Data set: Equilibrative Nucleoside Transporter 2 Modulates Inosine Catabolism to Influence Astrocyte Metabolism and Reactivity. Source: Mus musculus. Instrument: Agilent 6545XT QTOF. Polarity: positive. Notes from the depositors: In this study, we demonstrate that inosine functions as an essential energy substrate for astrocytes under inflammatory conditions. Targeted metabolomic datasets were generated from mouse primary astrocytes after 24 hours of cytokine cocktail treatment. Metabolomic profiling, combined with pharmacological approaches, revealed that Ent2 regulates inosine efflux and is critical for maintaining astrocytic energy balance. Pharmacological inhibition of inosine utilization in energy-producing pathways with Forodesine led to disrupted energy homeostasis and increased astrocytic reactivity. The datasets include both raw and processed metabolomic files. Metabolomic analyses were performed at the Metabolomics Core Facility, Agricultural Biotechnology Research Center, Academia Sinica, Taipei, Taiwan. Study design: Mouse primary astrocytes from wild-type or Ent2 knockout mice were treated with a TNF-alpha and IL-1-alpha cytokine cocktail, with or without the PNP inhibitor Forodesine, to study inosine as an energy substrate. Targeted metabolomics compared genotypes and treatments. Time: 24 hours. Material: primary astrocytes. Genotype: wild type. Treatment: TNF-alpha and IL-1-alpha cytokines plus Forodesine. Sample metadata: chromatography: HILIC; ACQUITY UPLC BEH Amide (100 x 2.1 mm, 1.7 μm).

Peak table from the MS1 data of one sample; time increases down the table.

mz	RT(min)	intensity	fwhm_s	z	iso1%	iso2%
85.065	12.06	3.3e2	8	-	-	-
105.954	12.07	2.7e2	2	-	-	-
245.198	12.07	2.5e2	7	-	-	-
124.076	12.08	4.8e2	7	-	-	-
96.081	12.08	2.7e2	2	-	-	-
128.070	12.09	3.6e2	15	-	-	-
209.154	12.11	2.3e2	4	-	-	-
109.065	12.14	4.6e2	4	-	-	-
250.891	12.14	2.8e2	9	-	-	-
123.116	12.16	3.9e2	18	-	-	-
114.092	12.16	2.7e2	4	-	-	-
141.091	12.17	3.4e2	13	-	-	-
117.110	12.17	2.9e2	8	-	-	-
170.118	12.17	3.1e2	7	-	-	-
98.975	12.18	2.8e2	7	-	-	-
193.122	12.18	2.6e2	3	-	-	-
118.122	12.18	2.6e2	3	-	-	-
111.055	12.18	2.4e2	4	-	-	-
157.169	12.20	3.2e2	2	-	-	-
169.133	12.22	3.4e2	21	-	-	-
109.065	12.24	5.0e2	8	-	-	-
110.097	12.24	2.5e2	2	-	-	-
95.060	12.25	3.8e2	7	-	-	-
216.226	12.25	3.7e2	2	-	-	-
155.108	12.27	3.1e2	19	-	-	-
96.081	12.27	2.7e2	7	-	-	-
181.124	12.27	3.9e2	15	-	-	-
128.070	12.27	3.0e2	4	-	-	-
180.101	12.28	3.2e2	4	-	-	-
112.095	12.29	3.8e2	21	-	-	-
114.092	12.29	3.7e2	28	-	-	-
152.107	12.31	3.5e2	4	-	-	-
239.128	12.31	3.1e2	7	-	-	-
157.169	12.31	2.8e2	3	-	-	-
118.122	12.31	2.6e2	3	-	-	-
82.065	12.32	3.9e2	3	-	-	-
137.097	12.33	4.5e2	10	-	-	-
94.065	12.33	3.3e2	9	-	-	-
179.107	12.34	2.6e2	6	-	-	-
153.091	12.35	6.2e2	85	-	-	-
123.055	12.35	3.2e2	16	-	-	-
84.045	12.36	3.4e2	12	-	-	-
100.077	12.38	3.6e2	3	-	-	-
157.170	12.38	3.1e2	3	-	-	-
111.044	12.40	4.4e2	48	-	-	-
181.124	12.42	4.7e2	20	-	-	-
82.066	12.42	4.1e2	3	-	-	-
135.081	12.42	3.6e2	3	-	-	-
128.070	12.42	3.4e2	17	-	-	-
84.045	12.42	3.2e2	8	-	-	-
320.873	12.42	4.4e2	63	-	-	-
139.051	12.44	8.4e2	147	-	-	-
109.101	12.44	6.9e2	52	-	-	-
111.055	12.44	3.6e2	6	-	-	-
123.117	12.44	3.5e2	2	-	-	-
250.891	12.44	3.0e2	8	-	-	-
127.112	12.44	2.9e2	7	-	-	-
118.122	12.44	2.8e2	6	-	-	-
253.142	12.45	2.9e2	12	-	-	-
83.086	12.45	2.9e2	3	-	-	-
124.076	12.47	6.4e2	17	-	-	-
169.132	12.47	2.7e2	8	-	-	-
115.076	12.47	5.4e2	130	-	-	-
137.097	12.47	4.5e2	7	-	-	-
250.179	12.50	2.6e2	7	-	-	-
101.060	12.51	5.1e2	98	-	-	-
108.044	12.52	5.2e2	135	-	-	-
55.054	12.52	4.2e2	10	-	-	-
155.108	12.52	3.8e2	12	-	-	-
153.138	12.52	3.7e2	28	-	-	-
83.050	12.53	4.0e2	5	-	-	-
100.079	12.54	2.8e2	6	-	-	-
376.259	12.54	2.6e2	2	-	-	-
113.060	12.55	6.3e2	86	-	-	-
250.891	12.55	2.7e2	3	-	-	-
110.060	12.56	3.1e2	3	-	-	-
444.403	12.56	2.7e2	5	-	-	-
123.055	12.57	3.9e2	6	-	-	-
202.105	12.58	6.7e2	70	-	-	-
137.097	12.58	5.0e2	5	-	-	-
118.122	12.58	3.5e2	10	-	-	-
141.091	12.58	3.5e2	28	-	-	-
84.045	12.58	3.0e2	6	-	-	-
119.086	12.59	6.0e2	84	-	-	-
265.003	12.59	4.6e2	99	-	-	-
115.123	12.59	3.5e2	7	-	-	-
149.096	12.59	3.0e2	7	-	-	-
225.111	12.59	2.4e2	4	-	-	-
195.138	12.60	5.8e2	114	-	-	-
156.138	12.61	1.1e3	109	-	-	-
124.076	12.61	6.5e2	9	-	-	-
152.107	12.61	3.0e2	14	-	-	-
139.075	12.61	6.5e2	102	-	-	-
213.992	12.61	2.8e2	5	-	-	-
180.102	12.62	3.3e2	3	-	-	-
102.128	12.63	5.6e2	80	-	-	-
109.065	12.65	6.2e2	2	-	-	-
253.141	12.65	2.8e2	4	-	-	-
421.328	12.66	9.4e2	156	-	-	-
95.086	12.66	8.8e2	98	-	-	-
